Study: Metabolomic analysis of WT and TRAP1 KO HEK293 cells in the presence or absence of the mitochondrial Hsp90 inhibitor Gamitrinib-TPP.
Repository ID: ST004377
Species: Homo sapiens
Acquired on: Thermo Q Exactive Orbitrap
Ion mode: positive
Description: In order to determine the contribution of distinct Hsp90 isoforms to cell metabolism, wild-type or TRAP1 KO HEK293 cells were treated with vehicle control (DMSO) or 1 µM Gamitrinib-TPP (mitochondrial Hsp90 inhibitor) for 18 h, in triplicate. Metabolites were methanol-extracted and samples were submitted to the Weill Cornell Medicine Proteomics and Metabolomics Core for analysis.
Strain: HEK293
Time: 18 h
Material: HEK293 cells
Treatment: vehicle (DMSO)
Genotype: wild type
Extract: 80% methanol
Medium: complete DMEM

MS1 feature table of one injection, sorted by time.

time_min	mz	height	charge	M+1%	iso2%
9.29	147.998	2.1e4	-	-	-
9.29	127.112	2.0e4	-	-	-
9.29	330.029	1.7e4	-	-	-
9.31	134.060	2.4e4	-	-	-
9.31	180.102	2.3e4	-	-	-
9.31	201.072	1.8e4	-	-	-
9.33	282.068	2.1e4	-	-	-
9.33	202.969	1.8e4	-	-	-
9.33	278.956	1.8e4	-	-	-
9.35	203.015	9.9e4	-	-	-
9.35	106.972	3.4e4	-	-	-
9.38	156.102	8.3e4	-	-	-
9.38	220.971	2.3e4	-	-	-
9.40	157.061	1.9e5	-	-	-
9.40	177.087	2.5e4	-	-	-
9.42	247.004	2.3e5	1	14	14
9.42	262.982	1.3e5	-	-	-
9.42	184.920	3.7e4	-	-	-
9.42	244.932	3.5e4	-	-	-
9.44	194.048	1.3e5	-	-	-
9.44	168.946	1.1e5	-	-	-
9.44	238.012	4.4e4	-	-	-
9.44	210.957	4.1e4	-	-	-
9.44	344.984	3.6e4	-	-	-
9.44	343.234	3.1e4	-	-	-
9.44	302.974	2.6e4	-	-	-
9.44	232.118	2.3e4	-	-	-
9.44	286.943	2.0e4	-	-	-
9.44	411.010	1.9e4	-	-	-
9.44	122.076	1.7e4	-	-	-
9.46	287.059	7.1e4	-	-	-
9.46	244.129	4.3e4	-	-	-
9.46	226.988	3.7e4	-	-	-
9.46	286.996	3.1e4	-	-	-
9.46	204.072	2.6e4	-	-	-
9.46	303.036	2.0e4	-	-	-
9.46	148.035	1.7e4	-	-	-
9.49	234.918	4.1e4	-	-	-
9.49	122.086	2.1e4	-	-	-
9.49	344.892	1.8e4	-	-	-
9.49	327.008	1.7e4	-	-	-
9.53	265.077	5.4e4	-	-	-
9.53	203.103	3.3e4	-	-	-
9.53	277.089	2.8e4	-	-	-
9.53	281.054	2.7e4	-	-	-
9.53	278.123	2.6e4	-	-	-
9.53	204.098	1.9e4	-	-	-
9.53	194.102	1.9e4	-	-	-
9.53	378.133	1.8e4	-	-	-
9.55	175.108	1.8e5	1	8	-
9.55	321.914	3.9e4	-	-	-
9.55	331.024	3.1e4	-	-	-
9.55	278.903	3.0e4	-	-	-
9.55	309.041	2.6e4	-	-	-
9.55	226.053	2.5e4	-	-	-
9.55	296.918	2.1e4	-	-	-
9.55	147.959	2.1e4	-	-	-
9.55	219.072	2.0e4	-	-	-
9.55	248.124	1.9e4	-	-	-
9.55	250.892	1.9e4	-	-	-
9.55	109.076	1.8e4	-	-	-
9.55	146.926	1.8e4	-	-	-
9.57	147.076	6.1e4	-	-	-
9.57	197.090	5.6e4	-	-	-
9.57	160.901	2.6e4	-	-	-
9.60	127.050	2.1e5	1	5	-
9.62	144.928	2.2e5	-	-	-
9.62	322.910	1.3e5	1	21	-
9.62	338.884	3.2e4	-	-	-
9.62	117.066	2.8e4	-	-	-
9.62	207.097	1.8e4	-	-	-
9.64	100.039	3.3e4	-	-	-
9.66	304.899	3.0e4	-	-	-
9.66	123.078	2.2e4	-	-	-
9.66	380.868	1.9e4	-	-	-
9.66	122.078	1.8e4	-	-	-
9.68	205.068	2.6e5	-	-	-
9.68	189.970	2.8e4	-	-	-
9.71	148.114	9.8e4	-	-	-
9.71	147.118	2.7e4	-	-	-
9.71	250.949	2.6e4	-	-	-
9.71	186.912	1.8e4	-	-	-
9.73	86.024	2.4e4	-	-	-
9.75	202.069	1.1e5	-	-	-
9.75	284.134	8.2e4	-	-	-
9.75	177.087	4.5e4	-	-	-
9.75	105.104	2.2e4	-	-	-
9.75	202.944	2.0e4	-	-	-
9.77	306.116	3.5e4	-	-	-
9.77	225.022	2.7e4	-	-	-
9.77	243.109	2.1e4	-	-	-
9.77	159.077	1.8e4	-	-	-
9.79	385.129	1.8e5	1	14	-
9.79	285.043	1.4e5	-	-	-
9.79	233.107	6.9e4	-	-	-
9.79	183.044	3.4e4	-	-	-
9.79	407.111	2.7e4	-	-	-
9.79	243.095	2.7e4	-	-	-
9.79	234.109	2.4e4	-	-	-
9.79	230.114	2.4e4	-	-	-
9.81	148.097	9.9e4	-	-	-
9.81	371.113	2.7e4	-	-	-
9.81	276.144	2.1e4	-	-	-
9.84	174.087	3.6e4	-	-	-
9.84	161.092	2.9e4	-	-	-
9.84	113.035	2.5e4	-	-	-
9.84	207.081	2.1e4	-	-	-
9.86	210.017	1.2e5	-	-	-
9.86	204.009	1.0e5	-	-	-
9.86	261.121	3.1e4	-	-	-
9.86	216.066	2.5e4	-	-	-
9.86	169.058	2.4e4	-	-	-
9.86	361.042	2.3e4	-	-	-
9.86	162.951	2.0e4	-	-	-
9.86	323.001	1.7e4	-	-	-
9.88	247.140	1.3e5	-	-	-
9.88	264.062	6.4e4	1	21	-
9.88	149.027	6.1e4	-	-	-
9.88	263.073	5.3e4	-	-	-
9.88	175.119	4.5e4	-	-	-
9.88	266.173	2.3e4	-	-	-
9.88	209.069	2.3e4	-	-	-
9.88	207.088	2.2e4	-	-	-
9.90	229.118	2.1e5	1	11	-
9.90	279.039	1.3e5	-	-	-
9.90	162.076	4.5e4	-	-	-
9.90	290.160	3.5e4	-	-	-
9.90	383.103	2.4e4	-	-	-
9.90	147.113	2.0e4	-	-	-
9.90	165.925	2.0e4	-	-	-
9.92	147.022	5.3e4	-	-	-
9.92	401.214	3.4e4	-	-	-
9.92	261.144	3.1e4	-	-	-
9.92	365.105	2.4e4	-	-	-
9.92	286.045	2.4e4	-	-	-
9.92	287.041	2.2e4	-	-	-
9.92	133.085	1.9e4	-	-	-
9.94	224.059	1.0e5	-	-	-
9.94	193.095	8.6e4	-	-	-
9.94	393.297	7.1e4	1	27	-
9.94	265.059	7.0e4	-	-	-
9.94	301.021	5.8e4	-	-	-
9.94	252.144	5.6e4	-	-	-
9.94	190.107	5.1e4	-	-	-
9.94	165.054	4.1e4	-	-	-
9.94	96.922	2.7e4	-	-	-
9.94	236.150	2.6e4	-	-	-
9.94	225.034	2.5e4	-	-	-
9.94	177.069	2.2e4	-	-	-
9.94	350.101	2.2e4	-	-	-
9.94	121.975	2.2e4	-	-	-
9.94	336.997	2.1e4	-	-	-
9.94	443.124	1.9e4	-	-	-
9.94	183.975	1.9e4	-	-	-
9.94	385.003	1.8e4	-	-	-
9.94	184.062	1.8e4	-	-	-
9.94	392.105	1.8e4	-	-	-
9.94	246.181	1.7e4	-	-	-
9.96	320.065	1.3e5	1	14	-
9.96	114.055	6.7e4	-	-	-
9.96	405.200	3.8e4	-	-	-
9.96	306.030	3.4e4	-	-	-
9.96	495.074	2.9e4	-	-	-
9.96	204.993	2.7e4	-	-	-
9.96	520.984	2.5e4	-	-	-
9.96	220.557	2.5e4	-	-	-
9.96	193.002	2.2e4	-	-	-
9.96	494.079	2.1e4	-	-	-
9.96	452.880	1.9e4	-	-	-
9.96	225.029	1.9e4	-	-	-
9.96	88.051	1.8e4	-	-	-
9.98	383.116	1.6e5	1	13	-
9.98	329.007	1.2e5	-	-	-
9.98	80.948	7.8e4	-	-	-
9.98	459.102	6.4e4	-	-	-
9.98	424.996	6.3e4	-	-	-
9.98	164.930	5.3e4	-	-	-
9.98	152.071	4.0e4	-	-	-
9.98	82.945	3.8e4	-	-	-
9.98	280.043	3.6e4	-	-	-
9.98	84.056	2.5e4	-	-	-
9.98	198.089	2.4e4	-	-	-
9.98	100.051	2.4e4	-	-	-
9.98	323.040	2.2e4	-	-	-
9.98	308.091	2.2e4	-	-	-
10.00	219.026	1.3e5	-	-	-
10.00	307.026	1.2e5	-	-	-
10.00	72.055	1.1e5	-	-	-
10.00	213.098	1.0e5	-	-	-
10.00	233.063	9.2e4	-	-	-
10.00	406.985	6.1e4	-	-	-
10.00	142.948	6.1e4	-	-	-
10.00	227.061	3.6e4	-	-	-
10.00	164.143	3.4e4	-	-	-
10.00	125.107	2.8e4	-	-	-
10.00	290.076	2.7e4	-	-	-
10.02	176.030	9.6e4	-	-	-
10.02	140.068	8.6e4	-	-	-
10.02	304.088	8.1e4	-	-	-
10.02	335.094	7.6e4	-	-	-
10.02	113.071	5.3e4	-	-	-
10.02	517.057	1.8e4	-	-	-
10.04	216.033	9.2e4	-	-	-
10.04	210.054	8.2e4	-	-	-
10.04	236.113	5.7e4	-	-	-
10.04	159.169	5.6e4	-	-	-
10.04	509.072	5.5e4	-	-	-
10.04	275.135	5.2e4	-	-	-
10.04	258.044	4.7e4	-	-	-
10.04	282.005	4.6e4	-	-	-
10.06	192.014	1.1e5	-	-	-
10.06	124.039	4.9e4	-	-	-
10.06	410.108	4.7e4	-	-	-
10.06	260.172	4.6e4	-	-	-
10.08	132.095	2.2e5	-	-	-
10.08	132.055	2.1e5	-	-	-
10.08	329.092	1.7e5	-	-	-
10.08	72.055	1.5e5	-	-	-
10.08	255.093	7.6e4	-	-	-
10.08	394.130	5.9e4	-	-	-
10.08	271.071	3.0e4	-	-	-
10.08	186.034	2.3e4	-	-	-
10.10	334.121	1.8e5	-	-	-
10.10	345.137	7.5e4	-	-	-
10.10	198.711	7.2e4	-	-	-
10.10	166.054	5.2e4	-	-	-
10.12	132.062	1.8e5	-	-	-
10.12	263.160	9.8e4	-	-	-
10.12	212.017	6.1e4	-	-	-
10.14	411.161	2.4e5	1	15	-
10.14	132.091	2.0e5	-	-	-
10.14	389.179	1.8e5	-	-	-
10.14	132.119	1.6e5	-	-	-
10.14	132.108	8.8e4	-	-	-
10.14	544.153	3.6e4	-	-	-
10.16	87.079	2.4e5	-	-	-
10.16	152.022	1.8e5	-	-	-
10.16	542.231	1.0e5	-	-	-
10.16	247.129	6.6e4	-	-	-
10.16	525.285	6.5e4	-	-	-
10.16	171.030	6.0e4	-	-	-
10.16	274.017	2.9e4	-	-	-
10.16	370.106	2.9e4	-	-	-
10.18	547.267	2.3e5	-	-	-
10.18	72.055	2.1e5	-	-	-
10.18	438.179	1.7e5	-	-	-
10.18	496.216	1.5e5	-	-	-
10.18	522.171	1.4e5	-	-	-
10.18	120.060	1.1e5	-	-	-
10.18	115.050	7.1e4	-	-	-
10.18	343.087	3.3e4	-	-	-
10.18	322.098	3.1e4	-	-	-
10.18	448.150	2.8e4	-	-	-
10.20	190.130	2.0e5	-	-	-
10.20	365.146	9.8e4	-	-	-
10.20	108.081	8.7e4	-	-	-
10.20	286.125	6.9e4	-	-	-
10.20	126.078	6.0e4	-	-	-
10.22	343.164	2.2e5	-	-	-
10.22	317.081	1.2e5	-	-	-
10.22	426.168	1.1e5	-	-	-
10.22	421.132	3.0e4	-	-	-
10.22	243.082	2.7e4	-	-	-
10.24	168.077	1.3e5	-	-	-
10.24	198.097	9.0e4	-	-	-
10.24	414.144	8.4e4	-	-	-
10.24	436.138	8.2e4	-	-	-
10.24	353.057	4.2e4	-	-	-
10.24	521.175	3.9e4	-	-	-
10.26	366.116	1.9e5	-	-	-
10.26	112.062	1.1e5	-	-	-
10.26	180.003	1.1e5	-	-	-
10.26	331.110	9.7e4	-	-	-
10.26	413.083	8.8e4	-	-	-
10.26	457.133	8.3e4	-	-	-
10.26	102.091	8.0e4	-	-	-
10.26	143.081	7.3e4	-	-	-
10.26	97.076	5.8e4	-	-	-
10.26	92.011	2.3e4	-	-	-
10.28	330.096	2.0e5	-	-	-
10.28	407.075	1.4e5	-	-	-
10.28	488.178	1.3e5	-	-	-
10.28	129.070	1.0e5	-	-	-
10.28	309.128	8.4e4	-	-	-
10.28	396.128	7.6e4	-	-	-
10.28	126.091	7.0e4	-	-	-
10.28	299.052	6.9e4	-	-	-
10.28	221.019	3.5e4	-	-	-
10.28	259.060	2.6e4	-	-	-
10.28	236.072	2.3e4	-	-	-
10.30	156.068	2.6e5	-	-	-
10.30	390.105	2.5e5	-	-	-
10.30	173.030	1.5e5	-	-	-
10.30	214.067	1.3e5	-	-	-
10.30	402.133	9.4e4	-	-	-
10.30	308.114	7.7e4	-	-	-
10.30	140.002	7.6e4	-	-	-
10.30	352.078	7.3e4	-	-	-
10.30	82.052	7.0e4	-	-	-
10.30	329.100	6.6e4	-	-	-
10.32	380.151	2.4e5	1	24	-
10.32	161.092	2.0e5	-	-	-
10.32	244.079	2.0e5	-	-	-
10.32	250.051	1.8e5	-	-	-
10.32	198.209	1.7e5	-	-	-
10.32	287.146	1.6e5	-	-	-
10.32	130.063	1.4e5	-	-	-
10.32	151.048	1.2e5	-	-	-
10.32	318.097	1.0e5	-	-	-
10.32	121.063	9.9e4	-	-	-
10.32	127.087	6.9e4	-	-	-
10.32	155.118	6.5e4	-	-	-
10.32	204.056	5.8e4	-	-	-
10.32	87.055	2.6e4	-	-	-
10.32	573.052	2.2e4	-	-	-
10.34	383.116	1.6e5	-	-	-
10.34	262.128	1.3e5	-	-	-
10.34	219.026	1.3e5	-	-	-
10.34	226.080	1.1e5	-	-	-
10.34	142.948	1.0e5	-	-	-
10.34	179.056	9.3e4	-	-	-
10.34	261.093	9.0e4	-	-	-
10.34	424.115	7.8e4	-	-	-
10.34	446.109	7.7e4	-	-	-
10.34	283.075	7.5e4	-	-	-
10.34	202.056	6.9e4	-	-	-
10.34	98.060	6.4e4	-	-	-
10.34	221.988	6.3e4	-	-	-
10.34	204.098	5.1e4	-	-	-
10.34	142.048	5.0e4	-	-	-
10.34	405.209	5.0e4	-	-	-
10.34	91.052	4.8e4	-	-	-
10.34	440.092	3.0e4	-	-	-
10.34	84.057	2.7e4	-	-	-
10.34	340.153	2.5e4	-	-	-
10.36	385.003	1.1e5	-	-	-
10.36	132.037	9.3e4	-	-	-
10.36	284.135	7.6e4	-	-	-
10.36	235.080	7.5e4	-	-	-
10.36	120.071	7.3e4	-	-	-
10.36	341.080	6.2e4	-	-	-
10.36	126.128	5.3e4	-	-	-
10.36	93.045	2.8e4	-	-	-
10.38	131.082	2.5e5	-	-	-
10.38	111.055	1.5e5	-	-	-
10.38	129.061	1.1e5	-	-	-
10.38	156.087	9.3e4	-	-	-
10.38	335.095	9.2e4	-	-	-
10.38	202.069	8.6e4	-	-	-
10.38	193.095	7.8e4	-	-	-
10.38	350.088	7.1e4	-	-	-
10.38	79.990	6.0e4	-	-	-
10.38	328.106	5.9e4	-	-	-
10.38	129.139	5.6e4	-	-	-
10.38	384.007	4.9e4	-	-	-
10.38	144.138	4.7e4	-	-	-
10.38	267.032	4.6e4	-	-	-
10.38	333.128	4.4e4	-	-	-
10.38	184.045	3.9e4	-	-	-
10.38	188.128	2.2e4	-	-	-
10.40	153.991	1.9e5	-	-	-
10.40	295.031	1.1e5	-	-	-
10.40	251.054	9.0e4	-	-	-
10.40	152.071	7.2e4	-	-	-
10.40	175.119	6.6e4	-	-	-
10.40	311.146	5.0e4	-	-	-
10.40	124.039	4.9e4	-	-	-
10.40	216.015	4.7e4	-	-	-
10.40	164.091	4.5e4	-	-	-
10.40	124.059	4.3e4	-	-	-
10.40	306.030	4.0e4	-	-	-
10.40	331.042	4.0e4	-	-	-
10.40	273.036	3.9e4	-	-	-
10.40	134.071	3.6e4	-	-	-
10.40	196.031	3.6e4	-	-	-
10.42	138.066	1.7e5	-	-	-
10.42	307.026	1.5e5	-	-	-
10.42	344.089	1.4e5	-	-	-
10.42	82.052	1.3e5	-	-	-
10.42	311.026	1.1e5	-	-	-
10.42	495.076	9.9e4	-	-	-
10.42	196.064	8.2e4	-	-	-
10.42	99.055	7.7e4	-	-	-
10.42	171.087	6.4e4	-	-	-
10.42	136.112	5.2e4	-	-	-
10.42	146.980	5.1e4	-	-	-
10.42	199.039	5.0e4	-	-	-
10.42	267.049	4.8e4	-	-	-
10.42	217.130	4.8e4	-	-	-
10.42	393.297	4.8e4	-	-	-
10.42	536.165	3.6e4	-	-	-
10.42	254.069	3.6e4	-	-	-
10.42	139.087	3.6e4	-	-	-
10.42	75.055	3.1e4	-	-	-
10.42	227.061	1.8e4	-	-	-
10.44	106.086	1.5e5	-	-	-
10.44	144.982	1.2e5	-	-	-
10.44	300.987	1.2e5	-	-	-
10.44	494.079	4.7e4	-	-	-
10.44	122.081	4.6e4	-	-	-
